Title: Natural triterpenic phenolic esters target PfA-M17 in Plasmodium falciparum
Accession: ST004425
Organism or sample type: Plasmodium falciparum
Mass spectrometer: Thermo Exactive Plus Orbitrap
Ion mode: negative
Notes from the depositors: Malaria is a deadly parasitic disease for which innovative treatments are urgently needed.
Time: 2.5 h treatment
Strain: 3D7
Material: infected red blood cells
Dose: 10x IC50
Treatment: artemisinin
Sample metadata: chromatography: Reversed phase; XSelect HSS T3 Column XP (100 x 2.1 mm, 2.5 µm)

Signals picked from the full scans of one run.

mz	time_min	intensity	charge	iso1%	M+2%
96.969	0.09	1.0e6	-	-	-
116.928	0.11	7.6e5	-	-	-
96.969	0.20	1.0e6	-	-	-
96.969	0.23	1.1e6	-	-	-
96.969	0.38	9.7e5	-	-	-
155.001	0.39	8.3e5	-	-	-
116.928	0.42	9.2e5	-	-	-
96.969	0.43	9.8e5	-	-	-
116.928	0.50	9.6e5	-	-	-
96.969	0.57	9.7e5	-	-	-
116.928	0.62	1.0e6	-	-	-
155.001	0.65	8.5e5	-	-	-
116.928	0.69	1.1e6	-	-	-
174.956	0.70	1.1e6	-	-	-
176.980	0.79	4.7e5	1	7	63
202.026	0.80	2.5e6	1	15	9
236.991	0.81	1.1e6	1	3	18
343.036	0.82	4.2e6	1	28	31
425.039	0.83	5.6e5	1	25	26
284.028	0.84	5.2e5	1	33	14
507.041	0.84	4.8e5	1	31	23
202.027	0.85	7.4e5	-	-	-
365.030	0.86	3.1e6	1	12	14
447.033	0.86	2.5e6	1	18	13
529.036	0.86	7.1e5	1	21	12
156.990	0.87	2.7e6	-	-	-
141.013	0.91	9.8e5	-	-	-
225.023	0.93	6.4e5	-	-	-
141.028	0.93	4.8e5	-	-	-
140.970	0.94	4.6e5	-	-	-
143.020	0.96	1.5e6	-	-	-
223.013	0.96	4.6e5	-	-	-
158.988	0.99	6.8e5	-	-	-
141.028	0.99	6.3e5	-	-	-
140.970	1.02	4.5e5	-	-	-
223.014	1.04	5.4e5	-	-	-
141.004	1.05	8.3e5	1	6	-
141.028	1.05	4.4e5	-	-	-
141.004	1.06	7.8e5	1	6	-
141.028	1.07	4.5e5	-	-	-
141.061	1.08	5.3e5	-	-	-
140.971	1.09	6.3e5	-	-	-
305.013	1.09	4.5e5	-	-	-
463.007	1.12	5.8e5	1	20	25
141.014	1.15	3.8e6	-	-	-
143.020	1.15	3.4e6	-	-	-
140.970	1.15	1.2e6	-	-	-
764.024	1.15	6.4e5	-	-	-
305.014	1.15	5.4e5	-	-	-
158.988	1.16	2.0e6	-	-	-
797.038	1.16	1.4e6	1	22	-
140.969	1.16	8.0e5	-	-	-
716.039	1.19	9.2e5	1	26	-
305.013	1.19	7.4e5	-	-	-
251.050	1.19	4.9e5	-	-	-
223.013	1.20	8.5e5	-	-	-
779.997	1.22	4.6e5	2	68	-
731.010	1.23	4.7e6	1	20	7
582.978	1.23	3.8e6	1	15	14
664.981	1.23	3.1e6	1	16	-
336.970	1.23	3.0e6	1	10	15
169.047	1.23	1.9e6	-	-	-
140.778	1.23	8.1e5	-	-	-
772.011	1.23	7.7e5	1	26	-
127.001	1.23	5.5e5	-	-	-
723.023	1.23	5.4e5	-	-	-
418.972	1.24	3.7e6	1	11	14
500.975	1.24	3.7e6	1	15	13
746.984	1.24	1.9e6	1	24	16
102.056	1.24	1.8e6	-	-	-
598.952	1.24	6.2e5	-	-	-
254.967	1.24	5.5e5	-	-	-
680.954	1.24	5.3e5	1	24	36
516.949	1.24	5.0e5	-	-	-
446.041	1.25	4.5e5	-	-	-
762.957	1.25	4.3e5	1	29	28
236.064	1.26	4.7e6	-	-	-
266.061	1.26	1.8e6	1	10	-
348.064	1.26	1.7e6	1	10	-
201.025	1.26	1.4e6	1	9	20
430.066	1.26	9.2e5	-	-	-
255.106	1.26	7.3e5	-	-	-
512.069	1.26	6.4e5	-	-	-
200.032	1.26	5.0e5	-	-	-
594.072	1.26	4.6e5	-	-	-
102.056	1.27	3.7e6	1	5	-
145.061	1.27	3.3e6	-	-	-
318.067	1.27	8.4e5	1	12	-
400.070	1.27	5.9e5	-	-	-
156.027	1.28	3.4e6	-	-	-
88.040	1.28	2.5e6	1	9	-
173.103	1.28	1.8e6	1	7	-
141.020	1.28	1.4e6	-	-	-
193.064	1.28	1.2e6	1	7	-
252.045	1.28	1.1e6	-	-	-
295.051	1.28	9.8e5	-	-	-
268.040	1.28	9.7e5	-	-	-
238.030	1.28	8.3e5	-	-	-
334.048	1.28	8.2e5	-	-	-
391.070	1.28	7.6e5	-	-	-
320.033	1.28	7.6e5	-	-	-
350.043	1.28	5.3e5	-	-	-
377.054	1.28	5.0e5	-	-	-
402.035	1.28	4.3e5	-	-	-
104.035	1.29	4.5e6	1	5	-
213.048	1.29	3.7e6	1	6	-
263.096	1.29	2.5e6	1	14	8
321.079	1.29	2.5e6	1	10	-
401.096	1.29	2.2e6	1	12	-
118.050	1.29	1.7e6	1	14	-
309.067	1.29	1.6e6	-	-	-
155.001	1.29	1.5e6	-	-	-
200.053	1.29	1.3e6	-	-	-
483.099	1.29	9.6e5	-	-	-
217.002	1.29	6.9e5	-	-	-
165.077	1.29	6.3e5	-	-	-
242.075	1.29	6.1e5	-	-	-
321.089	1.29	5.2e5	-	-	-
403.082	1.29	5.1e5	-	-	-
299.096	1.29	4.9e5	-	-	-
212.053	1.29	4.7e5	-	-	-
311.108	1.30	3.2e6	1	13	15
254.087	1.30	2.8e6	1	8	22
405.141	1.30	2.2e6	1	14	-
119.034	1.30	2.0e6	-	-	-
113.035	1.30	1.7e6	-	-	-
334.124	1.30	1.5e6	-	-	-
127.051	1.30	1.5e6	1	6	-
348.120	1.30	1.5e6	-	-	-
364.115	1.30	1.4e6	1	11	-
143.034	1.30	1.3e6	-	-	-
391.126	1.30	1.1e6	-	-	-
101.024	1.30	9.4e5	-	-	-
334.104	1.30	8.6e5	-	-	-
335.067	1.30	8.4e5	-	-	-
282.118	1.30	7.6e5	-	-	-
272.085	1.30	6.9e5	-	-	-
215.064	1.30	4.9e5	-	-	-
236.988	1.30	4.3e5	-	-	-
269.087	1.30	4.2e5	-	-	-
298.113	1.31	4.2e6	1	12	-
113.024	1.31	1.7e6	-	-	-
237.082	1.31	1.1e6	-	-	-
214.048	1.31	8.3e5	-	-	-
392.160	1.31	8.0e5	-	-	-
310.113	1.31	6.6e5	1	13	60
128.035	1.31	6.2e5	-	-	-
513.144	1.31	4.8e5	1	18	-
378.130	1.31	4.4e5	-	-	-
316.115	1.31	4.3e5	-	-	-
130.050	1.32	4.4e6	1	5	11
369.143	1.32	2.8e6	1	14	-
180.059	1.32	1.9e6	1	23	-
333.078	1.32	1.6e6	-	-	-
735.268	1.32	9.0e5	1	28	12
89.024	1.33	3.7e6	1	5	-
238.088	1.33	2.2e6	-	-	-
168.042	1.34	7.6e5	1	6	-
507.184	1.34	5.2e5	-	-	-
238.091	1.35	1.6e6	-	-	-
713.286	1.35	1.6e6	1	24	8
236.571	1.35	4.8e5	-	-	-
89.024	1.36	4.2e6	1	4	-
161.045	1.36	3.8e6	1	7	-
119.034	1.36	3.4e6	1	4	-
143.034	1.36	2.2e6	-	-	-
131.034	1.36	8.7e5	-	-	-
419.169	1.36	5.9e5	-	-	-
101.024	1.36	1.7e6	1	4	-
359.118	1.36	1.5e6	1	13	-
477.174	1.36	1.3e6	1	20	6
149.045	1.36	8.0e5	1	6	-
237.118	1.36	6.4e5	1	9	-
236.992	1.36	5.3e5	1	13	-
113.024	1.37	2.4e6	1	6	-
237.189	1.37	5.1e5	-	-	-
658.254	1.38	1.7e6	1	26	7
600.219	1.39	1.0e6	1	21	5
215.032	1.39	7.5e5	1	13	-
328.127	1.40	7.6e5	1	12	-
237.065	1.40	5.2e5	-	-	-
141.016	1.41	4.1e6	-	-	-
130.050	1.41	1.8e6	-	-	-
130.062	1.41	1.0e6	1	5	-
310.124	1.41	5.7e5	1	14	-
422.142	1.42	3.0e6	1	13	3
237.085	1.42	1.7e6	-	-	-
313.127	1.42	6.7e5	1	12	-
271.105	1.42	4.5e5	1	12	-
242.072	1.42	4.5e5	-	-	-
320.074	1.43	3.6e6	-	-	-
561.174	1.43	8.5e5	1	22	5
378.109	1.44	4.7e6	1	10	5
237.098	1.44	1.3e6	-	-	-
323.077	1.45	4.0e6	-	-	-
425.144	1.45	2.2e6	-	-	-
294.118	1.45	1.2e6	-	-	-
297.121	1.45	9.7e5	1	11	-
272.089	1.45	8.9e5	-	-	-
603.221	1.45	8.2e5	-	-	-
